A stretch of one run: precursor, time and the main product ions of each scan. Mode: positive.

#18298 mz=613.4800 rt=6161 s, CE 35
very strong: 595.496
strong: 539.572 521.587
medium: 594.690 577.836 577.231 563.346 559.557 520.977 503.474 489.365 451.391 358.017
weak: 596.366 557.794 538.533 531.466 515.545 355.332 337.344 335.203 267.166

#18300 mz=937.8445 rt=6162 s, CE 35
very strong: 625.496
medium: 863.936 642.924 373.297
weak: 681.470 666.156 664.910 642.059 429.296

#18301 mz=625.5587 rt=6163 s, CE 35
very strong: 551.548
strong: 590.307 569.254 369.270
medium: 607.722 607.047 588.940 568.581 373.290 351.250
weak: 591.471 572.526 537.650 522.221 417.445 390.872 371.392 365.419 311.242 309.314 295.168 293.326

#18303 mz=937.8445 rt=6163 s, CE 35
very strong: 626.476 625.476
strong: 642.994
medium: 864.960 863.862 666.068 643.988 429.333 373.230
weak: 776.305 682.764 667.401 666.751 665.211 647.787 644.801 614.534 446.800 430.374 392.136 390.958 374.261

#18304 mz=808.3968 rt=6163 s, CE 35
very strong: 496.439
strong: 557.254
medium: 558.339 515.307 497.411 469.336
weak: 732.393 731.333 516.459 506.780 478.464 470.433 437.359 420.412 419.360 386.982 383.417

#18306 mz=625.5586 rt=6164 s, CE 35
very strong: 551.530
strong: 590.179 569.215 369.229
medium: 607.470 589.125 568.593 373.318 351.193 311.183
weak: 606.409 591.775 572.541 571.566 391.223 389.448 323.221 315.111 309.347 293.356 291.075 277.175

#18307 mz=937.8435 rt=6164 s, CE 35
very strong: 625.547
medium: 863.933 643.038 373.355
weak: 775.733 681.280 666.119 665.477 642.316 627.840 429.405 391.002

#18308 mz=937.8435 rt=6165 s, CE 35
very strong: 625.485
strong: 626.474
medium: 864.853 863.888 666.426 644.027 642.982 429.285 373.213
weak: 665.476 645.012 642.004 446.956 430.431 374.355 371.374

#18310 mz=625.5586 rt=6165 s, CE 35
very strong: 551.648
strong: 568.921 552.666 369.221
medium: 591.245 570.286 569.656 370.295 352.302 351.236 311.248
weak: 608.724 607.438 595.463 592.192 559.497 551.047 436.038 414.362 392.272 374.226 327.964

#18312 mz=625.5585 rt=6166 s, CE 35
very strong: 551.549
strong: 590.284 569.098 369.195
medium: 607.555 589.220 351.284 311.256
weak: 606.389 591.552 572.505 571.013 558.531 452.292 390.976 373.180 329.049 323.344 309.681 293.257 278.158 239.084

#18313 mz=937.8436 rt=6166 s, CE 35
very strong: 625.496
medium: 863.841 643.229 626.505 429.328 373.258
weak: 864.827 666.115 665.251 642.280 446.981 391.158

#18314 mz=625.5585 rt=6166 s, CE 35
very strong: 551.610
strong: 569.136 552.676 369.232
medium: 570.204 568.431 370.426 352.224 351.222 311.091
weak: 607.622 591.342 590.146 374.274 372.993 328.795 309.384 295.163 293.254 291.359 283.279 239.070

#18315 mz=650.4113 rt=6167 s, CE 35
very strong: 615.294
strong: 597.484
weak: 632.505 631.607

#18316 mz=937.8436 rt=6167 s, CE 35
very strong: 626.497
strong: 627.498 625.515
medium: 865.931 864.893 645.154 644.009 642.936 373.122
weak: 864.232 682.463 668.103 667.031 666.323 665.563 446.954 431.398 430.421 429.322 392.181 375.285 374.250

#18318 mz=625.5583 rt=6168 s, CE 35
very strong: 551.572
strong: 569.100 552.604 369.269
medium: 591.146 570.152 370.240 351.171 312.126 311.254
weak: 592.274 590.211 577.345 571.344 373.248 351.932 313.125 309.334 293.234 255.129 241.021 239.164

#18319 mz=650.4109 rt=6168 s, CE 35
very strong: 615.315
strong: 597.480
weak: 632.706 631.722

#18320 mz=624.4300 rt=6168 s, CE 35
very strong: 589.334
medium: 571.457
weak: 605.722 557.774 518.567 511.298 507.328 372.318 371.203 334.409 315.319 276.991

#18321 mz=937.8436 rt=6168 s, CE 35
very strong: 626.544
strong: 643.682 627.469 625.634
medium: 865.847 864.870 645.102 430.363
weak: 668.052 667.009 665.912 642.179 447.961 431.339 429.329 392.075 375.276 374.245 373.117

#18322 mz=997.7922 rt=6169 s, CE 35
very strong: 685.437
strong: 741.706 629.547
medium: 741.042 667.615 433.350
weak: 980.409 979.766 941.626 923.358 759.529 717.601 715.407 686.359 683.313 655.496 551.581 507.203 489.311 431.343 429.410 373.258

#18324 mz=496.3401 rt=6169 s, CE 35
very strong: 478.382 183.975
weak: 479.095

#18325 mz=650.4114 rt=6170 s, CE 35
very strong: 615.334
strong: 597.412
weak: 613.514

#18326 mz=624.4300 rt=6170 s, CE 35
very strong: 589.270
strong: 605.646
medium: 606.590 588.581 575.503 371.218 367.291 333.036 315.302
weak: 607.342 592.374 574.599 570.592 567.362 557.385 549.686 491.521 463.373 368.143 334.299 295.103 283.997

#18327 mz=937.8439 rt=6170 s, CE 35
very strong: 627.575 626.535
strong: 644.805 625.448
medium: 865.942 865.137 643.835 642.885 431.390 429.740 375.248 374.123 373.286
weak: 922.638 686.876 666.871 614.487 558.549 446.717 417.342 391.973 384.272

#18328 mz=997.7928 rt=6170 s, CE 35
very strong: 685.518
strong: 741.612 629.646
medium: 740.878 684.838 667.519 433.476
weak: 979.781 941.559 940.614 923.657 759.306 758.611 744.549 715.562 683.615 655.468 551.350 489.266 431.378 429.509 373.155

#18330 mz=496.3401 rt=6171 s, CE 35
very strong: 478.417 183.982
weak: 465.115

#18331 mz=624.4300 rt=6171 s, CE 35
very strong: 589.323
weak: 606.550 605.561 575.298 571.414 557.457 549.480 372.219 371.223 367.449 315.268 295.170

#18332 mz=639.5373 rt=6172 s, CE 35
very strong: 327.285
strong: 621.628 620.731 308.364
medium: 590.304 589.390 572.445 571.565 309.334
weak: 588.635 389.365 383.263 374.416 295.188

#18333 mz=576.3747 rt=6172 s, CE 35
very strong: 441.339
medium: 275.073
weak: 558.618 557.513 389.392 175.075

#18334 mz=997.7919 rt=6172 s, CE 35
very strong: 685.443
strong: 741.461 629.584
medium: 667.598
weak: 941.572 923.516 717.592 716.500 715.604 655.524 503.221 488.998 433.319 431.383 429.406 373.209 329.376 317.101

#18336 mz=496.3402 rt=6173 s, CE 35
very strong: 478.431 184.020
weak: 479.211

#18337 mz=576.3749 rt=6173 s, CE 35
very strong: 441.350
medium: 275.066
weak: 558.551 557.556 389.336 229.144 175.113

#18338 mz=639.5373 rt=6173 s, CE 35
very strong: 327.299
strong: 621.638 620.747
medium: 590.332 589.284 572.500
weak: 571.314

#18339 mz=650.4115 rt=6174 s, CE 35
very strong: 616.362
strong: 598.330
medium: 615.242
weak: 633.400 632.511 516.327 265.265

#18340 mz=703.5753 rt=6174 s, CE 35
very strong: 685.492 615.432
strong: 597.392
medium: 684.754 672.213 653.757 629.627 628.539 568.360 567.311 463.331 447.333 407.720 373.194 372.438 371.365 364.284 341.207
weak: 686.316 417.839 409.354 335.289

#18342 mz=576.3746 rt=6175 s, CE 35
very strong: 441.332
medium: 275.138
weak: 557.391 175.082

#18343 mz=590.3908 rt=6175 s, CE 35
very strong: 571.381 441.369
strong: 572.423
medium: 559.151 275.115
weak: 573.373 556.134 555.383 553.375 541.187 540.347 522.396 520.498 497.352 474.383 442.251 427.289 397.362 342.409 287.147 279.190 277.337

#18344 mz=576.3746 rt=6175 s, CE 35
very strong: 441.295
medium: 442.322 275.081
weak: 558.617 341.349 276.199 257.160 229.079 175.028

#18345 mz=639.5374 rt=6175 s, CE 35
very strong: 327.366
strong: 620.716 590.262
medium: 621.640 589.238 572.465
weak: 571.422 389.089 309.330 295.067 277.297

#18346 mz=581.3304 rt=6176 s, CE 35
very strong: 463.357
weak: 441.394

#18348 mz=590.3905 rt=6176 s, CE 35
very strong: 571.328 441.343
medium: 573.160 572.428 559.080 275.112
weak: 553.600 541.208 539.959 518.357 496.832 457.534 427.177 397.460 342.367 295.208 287.049 277.099 259.116 257.053 232.218 228.923

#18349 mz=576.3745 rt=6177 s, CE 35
very strong: 441.360
medium: 442.312 275.088
weak: 341.326 276.043 229.085 175.086

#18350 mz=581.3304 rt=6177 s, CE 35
very strong: 463.369
weak: 441.413

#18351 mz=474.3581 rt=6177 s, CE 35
very strong: 443.344
medium: 425.383
weak: 456.948 456.206 407.205 387.183 375.152 363.328 361.152 347.183 333.070 327.295 318.987 314.997 313.325 307.160 305.228 295.245 281.294 271.198 252.899 239.189

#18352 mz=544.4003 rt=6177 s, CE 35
very strong: 485.352 443.255
medium: 534.734 527.221 526.368 525.341 513.152 512.100 503.299 497.789 495.336 494.318 491.007 486.218 477.348 441.108 434.417 407.156 379.049 313.050 283.247 271.322

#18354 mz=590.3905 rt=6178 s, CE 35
very strong: 441.338
medium: 572.401 571.345 558.993 275.096
weak: 541.301 370.922 342.839 293.087 173.112

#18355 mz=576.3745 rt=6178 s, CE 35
very strong: 441.360
medium: 442.383 275.091
weak: 458.890 341.376 276.167 229.142

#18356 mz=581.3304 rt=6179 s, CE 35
very strong: 463.352
weak: 481.319 441.423

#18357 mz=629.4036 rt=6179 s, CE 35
very strong: 441.398
medium: 611.423 289.163 275.053
weak: 610.757 458.845 341.314 290.195

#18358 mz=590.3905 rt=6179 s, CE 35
very strong: 441.326
medium: 572.392 559.218 442.416 341.377 275.131
weak: 573.426 555.687 541.395 490.015 276.185 257.070 228.869 174.962

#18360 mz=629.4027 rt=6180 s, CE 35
very strong: 441.410
medium: 289.130 275.052
weak: 612.341 611.429 558.418 341.400

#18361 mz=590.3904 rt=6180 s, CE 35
very strong: 441.338
medium: 572.499 442.412 275.060
weak: 573.356 559.078 341.401 257.167 229.096 174.949

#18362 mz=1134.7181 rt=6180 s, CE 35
very strong: 1101.982 1064.032 1057.670 1033.224 877.309 851.547 462.946
strong: 1106.688 1068.858 1049.545 976.852 629.990 483.075 341.091
medium: 760.282 754.481

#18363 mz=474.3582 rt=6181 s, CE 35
very strong: 443.257
medium: 425.375
weak: 407.353 387.314 375.267 361.216 335.251 333.117 319.161 309.252 307.078 305.151 295.304 293.170 279.205 265.099

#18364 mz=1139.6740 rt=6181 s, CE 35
very strong: 1120.025 1094.682 932.020 835.310 633.227
strong: 1120.688 1051.552 1020.773 982.966 936.733 927.699 815.659 469.490 363.373
medium: 1101.430 971.632 882.070 825.853 807.995 769.629

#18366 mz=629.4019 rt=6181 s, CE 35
very strong: 441.364
medium: 289.178 275.063
weak: 611.464 341.375

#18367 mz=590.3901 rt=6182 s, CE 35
very strong: 441.344
medium: 442.435 341.347 275.141
weak: 573.362 572.369 559.035 276.101 229.106 174.966

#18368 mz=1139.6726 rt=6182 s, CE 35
very strong: 859.580 855.642
strong: 1120.913 1034.051 782.049 770.354 733.387 706.743
medium: 1095.607 1067.663 1055.719 1000.009 960.677 943.763 860.850 828.816 825.972 771.269 738.892 575.542

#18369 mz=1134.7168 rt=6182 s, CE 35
very strong: 878.513
strong: 1116.450 947.495 944.056 845.622 819.759
medium: 1007.143 972.677 866.786 795.373 662.453 639.278 622.680 522.672 507.109 415.834 345.072

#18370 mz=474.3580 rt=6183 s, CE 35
very strong: 443.366
medium: 425.352
weak: 456.449 407.499 387.233 375.304 361.278 347.201 345.210 333.227 327.101 319.307 307.173 295.301 293.270 251.239 238.979

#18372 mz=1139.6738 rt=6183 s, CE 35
very strong: 1079.085 1048.952 869.618
strong: 1122.078 1094.072 1077.752 977.758 845.661 843.606 828.376 811.296 794.804 503.288 391.106
medium: 1094.714 1021.580 966.025 911.648 846.574 705.777 556.362 509.320

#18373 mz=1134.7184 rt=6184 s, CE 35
very strong: 1001.909 877.431 780.339 763.720 668.569 595.818
strong: 1102.807 1098.648 1089.846 1085.298 1046.903 1030.939 993.815 972.763 961.576 890.280 856.386 850.777 460.419
medium: 945.795 790.966 555.735

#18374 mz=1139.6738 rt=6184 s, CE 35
very strong: 813.400 807.003
strong: 1122.246 1063.286 845.782 829.345 769.041 754.556 573.489 475.373
medium: 1109.807 1105.007 1012.719 993.362 960.997 900.544 835.461 827.541 715.560 712.714 537.225 481.474

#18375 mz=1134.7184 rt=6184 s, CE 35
very strong: 1117.714 1000.268 819.417 683.302
strong: 1097.288 1036.179 1019.514 997.997 934.361 906.554 805.994 721.211 690.355 459.729
medium: 1085.729 1049.102 1047.427 920.543 865.460 724.568 624.385

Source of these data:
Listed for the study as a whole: food metagenome, blank sample
Acquired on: LTQ-FT (Thermo Fisher Scientific)
Sample: food: Bread; organism: food metagenome
Study: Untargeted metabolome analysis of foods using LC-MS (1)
